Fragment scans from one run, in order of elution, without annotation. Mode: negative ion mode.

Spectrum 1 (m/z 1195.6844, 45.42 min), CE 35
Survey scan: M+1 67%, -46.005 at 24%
strong (>30%): 1174.1405 1041.6492
medium (5-30%): 1166.4460 999.9686 1154.9564 484.3407

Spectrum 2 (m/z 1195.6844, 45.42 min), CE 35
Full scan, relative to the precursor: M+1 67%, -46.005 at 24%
strong (>30%): 675.7119 1141.7023 1166.1860 769.2911
medium (5-30%): 924.1990

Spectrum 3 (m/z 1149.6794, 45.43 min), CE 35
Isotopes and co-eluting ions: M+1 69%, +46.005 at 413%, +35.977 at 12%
strong (>30%): 1132.6609 823.4847 1133.6318 1107.6572 1108.7418 824.5750
medium (5-30%): 439.3829 683.5039 740.5314 805.5026 1131.8892 1032.6287 741.5348 709.4469 579.4705 806.5802 896.7170 684.5896 1033.6868 691.4764 669.3793 440.4661 781.5637 692.5604 580.4338
weak (<5%): 995.8474 897.6974 562.4297 1093.7415 710.5717

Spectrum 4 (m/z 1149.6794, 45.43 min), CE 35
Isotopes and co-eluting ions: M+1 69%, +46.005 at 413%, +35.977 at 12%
strong (>30%): 1133.6458 824.5259 1108.6230 1134.6735
medium (5-30%): 823.5287 1109.6600 741.5664 825.4945 1033.6672 684.5075 806.5070 1132.8191 439.4349 440.4322 897.6035 710.4144 740.4911 807.5434 579.4359 683.5208 996.6133 805.5730 1034.7263 1093.6470 580.4805 692.4114
weak (<5%): 742.5160 562.4093 782.5698 691.5159 709.4271

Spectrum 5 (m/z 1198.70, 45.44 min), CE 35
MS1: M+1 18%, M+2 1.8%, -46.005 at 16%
strong (>30%): 1180.3154 1150.7046 1141.5502 1044.5558 488.1382
medium (5-30%): 964.6323 1027.6379 1124.6940 1181.5210 744.6454 928.4590

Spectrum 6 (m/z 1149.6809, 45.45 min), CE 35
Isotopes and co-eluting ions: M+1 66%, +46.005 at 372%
strong (>30%): 1133.7366 824.5670 1108.6903 1134.7291 823.5681
medium (5-30%): 1109.7418 1132.9175 741.5999 825.5677 684.5132 1033.6049 806.5243 897.7159 439.4005 683.5172 440.4756 740.6578 710.4900 805.7842 579.4352 807.4872 709.4252 742.6400 1034.6072 580.5210
weak (<5%): 570.4761 782.5892 692.5187 1093.6802 996.7144

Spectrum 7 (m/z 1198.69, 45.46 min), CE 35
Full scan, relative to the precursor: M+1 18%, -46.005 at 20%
strong (>30%): 1044.6368 973.5876 1027.4790 1081.7189 1156.4487
medium (5-30%): 1181.4783 563.4031

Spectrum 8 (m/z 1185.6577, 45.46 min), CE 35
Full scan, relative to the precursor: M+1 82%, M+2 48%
strong (>30%): 950.7571 1071.4182 1013.3396
medium (5-30%): 925.3621 1141.9744

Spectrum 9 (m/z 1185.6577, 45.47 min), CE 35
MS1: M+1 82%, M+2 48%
strong (>30%): 1166.1442 951.8901 1143.8336
medium (5-30%): 1144.5277 737.3746 1032.7998

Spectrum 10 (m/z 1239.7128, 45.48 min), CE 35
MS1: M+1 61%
strong (>30%): 1221.2747 1157.4368 1165.9998 1166.7064 1148.5947 1117.8953 1213.0226 1158.2483
medium (5-30%): 1222.2041 1108.8418 1137.0554 1108.2065 1218.9878 1209.4645 1173.4249 1172.4625 1200.2107 1135.7539 1100.3328 1067.5938 1149.3405 1206.5443 1145.8796 1182.0492 1174.5522
weak (<5%): 1175.2645 1059.5630 1127.1729 859.0554 1030.5066

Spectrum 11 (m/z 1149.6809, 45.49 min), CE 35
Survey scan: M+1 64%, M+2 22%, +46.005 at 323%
strong (>30%): 1133.6924 824.5028 1108.6674 1134.6339
medium (5-30%): 823.4834 1109.7732 741.5426 825.5129 1132.8601 1033.6653 806.4788 684.5282 439.3600 440.3970 740.5400 805.5499 897.6827 710.5443 683.5366 742.5688 580.5272 807.6396 896.9845 1034.7137
weak (<5%): 1093.6829 782.5712 920.7112 781.5818 898.8059 996.6628 691.4508

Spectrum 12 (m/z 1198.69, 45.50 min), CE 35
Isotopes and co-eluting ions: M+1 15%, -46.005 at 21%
strong (>30%): 1156.7025 1044.6754 1180.8943
medium (5-30%): 1002.6797 488.4577 968.6851
weak (<5%): 787.3685 417.3472

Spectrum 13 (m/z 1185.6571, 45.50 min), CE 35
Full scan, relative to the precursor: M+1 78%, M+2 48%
strong (>30%): 1010.6443 950.2744 1168.0366 737.5314

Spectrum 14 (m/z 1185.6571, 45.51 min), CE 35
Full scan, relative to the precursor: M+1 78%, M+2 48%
strong (>30%): 951.7430 1070.4146

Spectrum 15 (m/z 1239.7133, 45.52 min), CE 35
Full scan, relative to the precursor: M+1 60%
strong (>30%): 1221.3243 1157.3737 1166.4084
medium (5-30%): 1158.0842 1165.7600 1148.4685 1118.4551 1212.5956 1117.5383 1149.1383 1100.5276 1222.8073 1222.1094 1136.6584 1173.1489
weak (<5%): 1218.3865 1135.9563 1209.3064

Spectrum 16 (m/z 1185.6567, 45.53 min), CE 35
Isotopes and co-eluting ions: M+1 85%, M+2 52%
strong (>30%): 950.8032 484.2420 1013.1289
medium (5-30%): 1155.7327

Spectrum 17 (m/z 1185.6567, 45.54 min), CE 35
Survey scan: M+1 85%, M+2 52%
strong (>30%): 533.5210 1156.4719 596.4114 1088.6738
medium (5-30%): 1028.6075

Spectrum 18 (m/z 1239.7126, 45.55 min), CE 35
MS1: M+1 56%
strong (>30%): 1221.3577 1157.6377 1166.0594 1166.6948
medium (5-30%): 1156.9839 1117.7742 1148.7449 1172.8558 1222.2212 1158.3564 1209.2201 1099.9548 1212.5881 1108.4930
weak (<5%): 1109.6626 469.4515

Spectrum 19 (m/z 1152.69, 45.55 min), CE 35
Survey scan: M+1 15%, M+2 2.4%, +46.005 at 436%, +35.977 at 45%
strong (>30%): 1134.6851 1109.6672 825.5630 824.5411 1135.6860
medium (5-30%): 1110.7444 1133.8557 742.5306 1034.6659 741.5518 684.4869 807.6029 440.4446 439.3808 823.5017 685.5793 898.5482 806.5374 826.6022
weak (<5%): 740.6766 580.5080 710.4722 692.5135 711.5040

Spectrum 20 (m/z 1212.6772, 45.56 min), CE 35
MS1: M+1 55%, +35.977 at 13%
strong (>30%): 1050.5894 814.7067 1057.6018 1009.1526 774.4671 1056.7302 1173.7554 958.0232 1139.3379
medium (5-30%): 958.8395 1168.6909 828.5762

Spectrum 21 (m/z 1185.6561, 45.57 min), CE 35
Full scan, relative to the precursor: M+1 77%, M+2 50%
strong (>30%): 1033.7607 1145.6035 709.6280
medium (5-30%): 778.4672 477.2975 721.3626 934.3990 691.4595 667.4885 861.5122 1130.5548 1170.5198 991.5634 1127.7177 892.5408 1157.5623 1169.6075 1089.5039 939.5746 652.6796 943.2959 747.4249 586.4384 483.5000 789.7412 1016.5662
weak (<5%): 901.4503 843.4021 457.3881 1113.7480 516.3245

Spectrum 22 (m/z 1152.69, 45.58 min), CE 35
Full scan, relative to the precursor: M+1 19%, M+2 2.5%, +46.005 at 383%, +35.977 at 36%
strong (>30%): 1134.7510 1109.7151 825.5713 1135.7953 824.6111 1134.1233
medium (5-30%): 1110.7340 742.5586 807.5009 1034.6667 741.5160 826.5439 440.3860 439.3849 823.6324 1109.0670 685.5344 806.5103 808.5200 1035.7603 711.4747 898.6702 580.4147 684.4869 710.4971 740.7738 783.6136 743.5432 1033.6544 441.4601
weak (<5%): 921.6981 1094.6775 683.7043 709.5582 997.6421 579.4269

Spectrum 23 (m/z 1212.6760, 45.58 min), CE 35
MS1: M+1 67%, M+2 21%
strong (>30%): 1041.5640 1185.0815 1189.5125 1099.8044 1122.8506 1152.5920 1058.8049 600.4980 1149.6410
medium (5-30%): 1195.1425 886.5476 539.4899 1050.3530 458.1453 1138.0969 1012.4246 1176.6510

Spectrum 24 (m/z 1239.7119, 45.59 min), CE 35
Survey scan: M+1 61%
strong (>30%): 1167.2974 1222.0845 1158.4521
medium (5-30%): 1150.2223 1209.6980 1149.4249 1183.1788 1159.3208 1165.6938 1118.6581 1213.0704 1223.2860 1137.2524 1173.7382 1200.1443 1210.9683 1168.2986 1015.3063 354.2492 1174.3992 872.7362 1201.6177
weak (<5%): 1032.5253 1145.7820 569.4496 1030.7512 1213.8381

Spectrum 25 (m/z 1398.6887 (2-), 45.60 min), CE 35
strong (>30%): 1346.2314 1340.3994 1380.8589 1249.3933 1354.3655 1982.5712
medium (5-30%): 1969.3004 1907.0061 1899.3375 1948.6940 1878.9323 1904.4576 1945.9208 1997.5261

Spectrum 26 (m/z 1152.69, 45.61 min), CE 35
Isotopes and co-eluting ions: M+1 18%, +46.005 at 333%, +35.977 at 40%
strong (>30%): 1134.6869 1109.5867 825.5408 824.5392 1135.7712
medium (5-30%): 1133.9171 742.5411 1110.7773 1034.6913 807.5464 684.6543 741.5321 823.5454 806.5907 440.4323 685.5275 898.6199 826.5211 439.3437 711.5069 580.4347 710.5607
weak (<5%): 1094.6519 683.6161

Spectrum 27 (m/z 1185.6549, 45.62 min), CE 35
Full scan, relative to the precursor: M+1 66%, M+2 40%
strong (>30%): 1033.5199 1089.6899 778.7001
medium (5-30%): 709.4811 1088.4095 1170.6816 1145.5452 721.4850 607.3643 1071.5120 1059.4032 1169.8409 1089.0172 1169.1012 593.3574 889.3280 1150.7924 477.3376 1032.8281 991.4426 958.4637 681.3043 934.8340 747.3096 673.4720 807.5589 562.4885 571.4509 844.8334 892.7211 968.2151 598.2576 691.6089 974.8588 439.6777 650.3504

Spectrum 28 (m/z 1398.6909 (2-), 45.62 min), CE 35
strong (>30%): 1989.0940 1374.6918 1384.6387 1344.8047 1942.1630 1998.7633
medium (5-30%): 1204.1504 1963.9706 991.3330 1997.3625 1969.6078 1595.2019 1897.1976

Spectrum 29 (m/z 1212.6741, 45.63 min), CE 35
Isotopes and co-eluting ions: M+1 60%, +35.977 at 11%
strong (>30%): 1187.3875 977.6127 1057.2977 1058.3809 745.4048 893.5947 827.5472
medium (5-30%): 1039.4813 1126.0570

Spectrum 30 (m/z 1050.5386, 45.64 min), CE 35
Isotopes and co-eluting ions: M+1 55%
strong (>30%): 918.5497 1032.5394 1033.5735
medium (5-30%): 790.5560 1008.5559 773.6200 1015.5403 693.5066 936.5193 807.5270 876.5061
weak (<5%): 901.5215 1014.5049 1016.5638

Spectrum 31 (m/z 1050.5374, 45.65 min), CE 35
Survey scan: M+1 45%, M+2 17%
strong (>30%): 918.5168 1032.5298 1033.4817
medium (5-30%): 790.4274 1008.5259 693.5074 1015.5747 773.6659 936.5897 1016.4945
weak (<5%): 807.5796 876.5305

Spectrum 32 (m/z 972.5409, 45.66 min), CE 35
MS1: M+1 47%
strong (>30%): 841.5052 797.5886 437.3707
medium (5-30%): 954.5810 746.5569 455.3455 910.5672 583.4293 566.3945

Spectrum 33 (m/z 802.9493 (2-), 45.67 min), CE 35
strong (>30%): 788.0279 784.8845 758.6843 1032.5085 708.7507
medium (5-30%): 689.8458 1156.3606 614.5440 793.9241 716.7400 767.2350 671.5358 740.6073 739.3428 437.5173 773.5947 461.2736 550.5360 931.5967 591.3649 772.8727 995.7317 1174.9545 477.3859
weak (<5%): 438.4423 542.3621

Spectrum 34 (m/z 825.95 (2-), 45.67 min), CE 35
strong (>30%): 807.6684 581.3141 693.5278 424.3852
medium (5-30%): 553.5629 727.6890 599.5562 670.6384 594.5416 750.8123 429.4704 803.9901 393.6028 310.3274 367.4827 729.7148 668.1356 711.4120 671.8049 667.5062 421.3921 764.5533 538.7303 270.5419 425.7640 1553.0015 327.0253

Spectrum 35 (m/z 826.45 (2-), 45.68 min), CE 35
strong (>30%): 804.4114 581.4547 696.7064 442.1909 783.6589 807.6616 693.5521 769.4030 477.8720
medium (5-30%): 670.3599 571.6431 796.3460 809.5153 557.5876 764.2509

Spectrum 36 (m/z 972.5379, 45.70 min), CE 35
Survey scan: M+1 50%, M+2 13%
strong (>30%): 841.4718 437.3051
medium (5-30%): 797.5300 954.5898 455.4125 746.3970 566.4084 910.5492
weak (<5%): 583.4491

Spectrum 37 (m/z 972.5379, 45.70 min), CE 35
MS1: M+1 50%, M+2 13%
strong (>30%): 841.5228 842.4789 437.2997
medium (5-30%): 797.4970 954.5085 798.6341 746.4791 455.3641 566.3489 955.5132 438.4085 583.3401
weak (<5%): 326.3138 910.5828 406.2736

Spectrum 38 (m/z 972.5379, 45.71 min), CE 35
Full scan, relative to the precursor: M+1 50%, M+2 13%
strong (>30%): 842.5187 843.4947
medium (5-30%): 798.5337 438.4228 437.2728 841.6307 955.5520 747.5350 799.5855 956.4907 567.4504 797.6541 455.3259
weak (<5%): 456.3906 746.3150

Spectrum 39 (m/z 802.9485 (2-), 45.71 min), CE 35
strong (>30%): 788.0783
medium (5-30%): 438.2129 793.4355 784.8168 622.7733 758.5499 482.2340 693.5745 778.5607 772.3140 533.4318 439.3484 689.6487 757.4706 449.4477 782.3544
weak (<5%): 573.4609 571.9550

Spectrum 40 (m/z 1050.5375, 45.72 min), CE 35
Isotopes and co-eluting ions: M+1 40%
strong (>30%): 918.5492 1032.4802 1033.5256
medium (5-30%): 790.4812 693.5188 1008.5944 1015.5363 773.6434 936.6926 807.5120 1014.6514
weak (<5%): 876.6689 1016.5203 901.4072

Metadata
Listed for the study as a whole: food metagenome, blank sample
Mass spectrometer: LTQ-FT (Thermo Fisher Scientific)
Run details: food: Yogurt; organism: food metagenome
Project: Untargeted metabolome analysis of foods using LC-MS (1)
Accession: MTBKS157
